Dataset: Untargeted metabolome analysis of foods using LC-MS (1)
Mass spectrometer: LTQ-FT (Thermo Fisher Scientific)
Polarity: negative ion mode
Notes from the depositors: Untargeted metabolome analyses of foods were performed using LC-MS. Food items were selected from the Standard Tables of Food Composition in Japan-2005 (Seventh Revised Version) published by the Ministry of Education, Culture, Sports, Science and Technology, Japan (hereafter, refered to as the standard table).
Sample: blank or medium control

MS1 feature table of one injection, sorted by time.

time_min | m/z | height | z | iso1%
13.38 | 424.945 | 8.9e2 | - | -
13.38 | 502.205 | 6.3e2 | - | -
13.38 | 920.700 | 5.2e2 | - | -
13.42 | 690.520 | 1.6e3 | - | -
13.42 | 789.165 | 1.2e3 | - | -
13.42 | 552.424 | 1.1e3 | - | -
13.42 | 424.941 | 9.6e2 | - | -
13.42 | 460.354 | 7.1e2 | - | -
13.48 | 1381.000 | 8.0e2 | - | -
13.54 | 352.852 | 9.7e2 | - | -
13.54 | 469.779 | 5.1e2 | - | -
13.66 | 690.497 | 1.2e3 | - | -
13.66 | 424.932 | 5.7e2 | - | -
13.66 | 394.573 | 5.3e2 | - | -
13.71 | 190.928 | 1.8e3 | - | -
13.71 | 340.835 | 1.4e3 | - | -
13.71 | 453.784 | 1.3e3 | - | -
13.71 | 599.713 | 1.1e3 | - | -
13.78 | 690.510 | 1.1e3 | - | -
13.78 | 552.412 | 7.1e2 | - | -
13.78 | 502.759 | 5.7e2 | - | -
13.95 | 613.823 | 1.3e3 | - | -
14.02 | 394.598 | 8.3e2 | - | -
14.02 | 1381.043 | 7.4e2 | - | -
14.07 | 690.532 | 1.6e3 | - | -
14.07 | 613.813 | 1.6e3 | - | -
14.07 | 789.183 | 1.2e3 | - | -
14.07 | 552.432 | 1.1e3 | - | -
14.07 | 424.951 | 8.0e2 | - | -
14.07 | 460.363 | 6.0e2 | - | -
14.07 | 502.212 | 5.9e2 | - | -
14.18 | 502.219 | 5.8e2 | - | -
14.27 | 613.789 | 1.2e3 | - | -
14.27 | 690.511 | 1.2e3 | - | -
14.27 | 552.412 | 6.9e2 | - | -
14.27 | 424.939 | 6.4e2 | - | -
14.32 | 789.168 | 9.3e2 | - | -
14.32 | 552.424 | 7.7e2 | - | -
14.41 | 1381.021 | 7.3e2 | - | -
14.41 | 1104.833 | 6.0e2 | - | -
14.49 | 613.827 | 1.3e3 | - | -
14.49 | 460.369 | 6.2e2 | - | -
14.53 | 690.564 | 1.0e3 | - | -
14.53 | 789.213 | 6.9e2 | - | -
14.53 | 394.601 | 6.8e2 | - | -
14.70 | 424.945 | 7.8e2 | - | -
14.74 | 613.821 | 1.6e3 | - | -
14.74 | 424.959 | 8.2e2 | - | -
14.74 | 394.606 | 7.9e2 | - | -
14.83 | 690.512 | 1.5e3 | - | -
14.83 | 613.790 | 1.4e3 | - | -
14.83 | 789.153 | 1.1e3 | - | -
14.83 | 424.933 | 7.9e2 | - | -
14.83 | 502.194 | 5.5e2 | - | -
14.92 | 1348.936 | 6.7e2 | - | -
14.97 | 552.409 | 9.1e2 | - | -
15.01 | 613.802 | 1.5e3 | - | -
15.01 | 394.587 | 6.4e2 | - | -
15.10 | 424.948 | 7.4e2 | - | -
15.10 | 920.705 | 6.0e2 | - | -
15.19 | 613.830 | 1.4e3 | - | -
15.19 | 690.556 | 1.4e3 | - | -
15.19 | 789.200 | 1.1e3 | - | -
15.19 | 552.444 | 9.4e2 | - | -
15.23 | 1381.037 | 8.6e2 | - | -
15.23 | 502.215 | 7.5e2 | - | -
15.23 | 1104.840 | 6.2e2 | - | -
15.27 | 1381.017 | 8.5e2 | - | -
15.31 | 920.694 | 6.6e2 | - | -
15.31 | 1104.825 | 5.4e2 | - | -
15.35 | 613.814 | 1.6e3 | - | -
15.43 | 613.803 | 1.6e3 | - | -
15.43 | 789.169 | 1.2e3 | - | -
15.43 | 552.425 | 1.1e3 | - | -
15.43 | 394.593 | 9.5e2 | - | -
15.43 | 460.357 | 7.4e2 | - | -
15.43 | 502.207 | 6.2e2 | - | -
15.52 | 613.821 | 1.4e3 | - | -
15.56 | 789.209 | 1.1e3 | - | -
15.56 | 552.448 | 9.5e2 | - | -
15.56 | 920.737 | 5.4e2 | - | -
15.56 | 460.373 | 5.2e2 | - | -
15.70 | 613.787 | 8.2e2 | - | -
15.70 | 789.144 | 5.9e2 | - | -
15.70 | 394.579 | 5.6e2 | - | -
15.74 | 613.813 | 1.5e3 | - | -
15.80 | 394.588 | 7.5e2 | - | -
15.80 | 1104.816 | 5.9e2 | - | -
15.84 | 424.945 | 8.7e2 | - | -
15.93 | 789.192 | 1.0e3 | - | -
15.93 | 613.827 | 7.7e2 | - | -
15.93 | 394.606 | 7.0e2 | - | -
15.93 | 424.956 | 5.4e2 | - | -
16.08 | 394.596 | 7.3e2 | - | -
16.11 | 789.178 | 9.6e2 | - | -
16.11 | 424.949 | 7.3e2 | - | -
16.23 | 690.504 | 1.6e3 | - | -
16.23 | 613.783 | 1.6e3 | - | -
16.23 | 789.140 | 1.1e3 | - | -
16.23 | 552.408 | 9.9e2 | - | -
16.23 | 1380.968 | 8.3e2 | - | -
16.23 | 394.581 | 6.6e2 | - | -
16.23 | 1104.789 | 5.6e2 | - | -
16.27 | 690.516 | 1.4e3 | - | -
16.27 | 613.793 | 1.2e3 | - | -
16.31 | 789.156 | 9.7e2 | - | -
16.31 | 307.856 | 5.5e2 | - | -
16.31 | 190.928 | 5.3e2 | - | -
16.37 | 690.492 | 1.4e3 | - | -
16.43 | 394.570 | 5.9e2 | - | -
16.53 | 552.433 | 9.9e2 | - | -
16.53 | 920.698 | 7.1e2 | - | -
16.53 | 394.596 | 6.7e2 | - | -
16.53 | 502.211 | 5.2e2 | - | -
16.57 | 690.529 | 1.6e3 | - | -
16.57 | 789.173 | 1.2e3 | - | -
16.57 | 613.825 | 5.4e2 | - | -
16.57 | 690.551 | 5.2e2 | - | -
16.61 | 613.805 | 1.5e3 | - | -
16.61 | 424.943 | 8.1e2 | - | -
16.61 | 1104.830 | 5.9e2 | - | -
16.65 | 336.858 | 1.7e3 | - | -
16.65 | 340.835 | 9.5e2 | - | -
16.65 | 1381.020 | 7.9e2 | - | -
16.65 | 394.593 | 7.7e2 | - | -
16.65 | 190.928 | 6.6e2 | - | -
16.65 | 190.928 | 5.5e2 | - | -
16.71 | 690.504 | 1.4e3 | - | -
16.74 | 613.784 | 1.3e3 | - | -
16.79 | 552.423 | 1.0e3 | - | -
16.79 | 424.939 | 8.1e2 | - | -
16.79 | 394.588 | 7.3e2 | - | -
16.88 | 552.440 | 1.1e3 | - | -
16.93 | 613.816 | 1.7e3 | - | -
16.93 | 690.541 | 1.6e3 | - | -
16.93 | 789.187 | 1.2e3 | - | -
16.93 | 552.433 | 9.3e2 | - | -
16.93 | 394.599 | 9.2e2 | - | -
16.93 | 424.953 | 9.1e2 | - | -
16.93 | 460.364 | 6.7e2 | - | -
16.93 | 502.215 | 6.0e2 | - | -
17.01 | 394.589 | 5.9e2 | - | -
17.09 | 690.528 | 1.6e3 | - | -
17.09 | 613.805 | 1.6e3 | - | -
17.09 | 552.426 | 1.1e3 | - | -
17.09 | 424.946 | 8.0e2 | - | -
17.09 | 460.356 | 6.2e2 | - | -
17.09 | 920.696 | 6.1e2 | - | -
17.09 | 502.206 | 5.2e2 | - | -
17.14 | 1381.028 | 8.1e2 | - | -
17.14 | 1104.831 | 5.9e2 | - | -
17.18 | 394.595 | 6.5e2 | - | -
17.22 | 789.171 | 1.1e3 | - | -
17.26 | 690.537 | 1.3e3 | - | -
17.26 | 613.813 | 1.2e3 | - | -
17.40 | 613.769 | 6.2e2 | - | -
17.44 | 613.781 | 1.6e3 | - | -
17.44 | 690.502 | 1.6e3 | - | -
17.44 | 789.146 | 1.1e3 | - | -
17.44 | 552.404 | 1.1e3 | - | -
17.44 | 394.578 | 8.4e2 | - | -
17.44 | 1380.974 | 8.3e2 | - | -
17.44 | 502.188 | 6.4e2 | - | -
17.44 | 460.339 | 6.3e2 | - | -
17.44 | 920.665 | 5.8e2 | - | -
17.53 | 613.795 | 1.6e3 | - | -
17.53 | 424.939 | 8.9e2 | - | -
17.53 | 502.198 | 5.9e2 | - | -
17.61 | 789.183 | 1.1e3 | - | -
17.73 | 690.535 | 1.5e3 | - | -
17.73 | 613.806 | 1.5e3 | - | -
17.73 | 394.594 | 6.9e2 | - | -
17.78 | 394.598 | 8.1e2 | - | -
17.78 | 460.362 | 5.7e2 | - | -
17.86 | 1381.059 | 7.4e2 | - | -
17.86 | 460.368 | 5.7e2 | - | -
17.91 | 690.511 | 1.3e3 | - | -
17.95 | 613.828 | 1.4e3 | - | -
17.95 | 552.446 | 9.3e2 | - | -
17.95 | 424.961 | 7.1e2 | - | -
17.95 | 394.606 | 5.5e2 | - | -
17.99 | 690.556 | 1.4e3 | - | -
18.03 | 690.545 | 1.6e3 | - | -
18.03 | 789.191 | 1.2e3 | - | -
18.03 | 552.438 | 9.7e2 | - | -
18.03 | 394.602 | 7.8e2 | - | -
18.03 | 424.956 | 7.5e2 | - | -
18.03 | 920.714 | 6.4e2 | - | -
18.03 | 1104.854 | 5.6e2 | - | -
18.03 | 502.220 | 5.2e2 | - | -
18.11 | 552.431 | 1.0e3 | - | -
18.11 | 394.595 | 9.1e2 | - | -
18.11 | 424.950 | 7.8e2 | - | -
18.11 | 460.361 | 5.5e2 | - | -
18.26 | 690.531 | 1.5e3 | - | -
18.26 | 552.424 | 8.8e2 | - | -
18.26 | 424.942 | 7.4e2 | - | -
18.26 | 460.355 | 5.9e2 | - | -
18.30 | 394.590 | 7.2e2 | - | -
18.34 | 394.581 | 8.1e2 | - | -
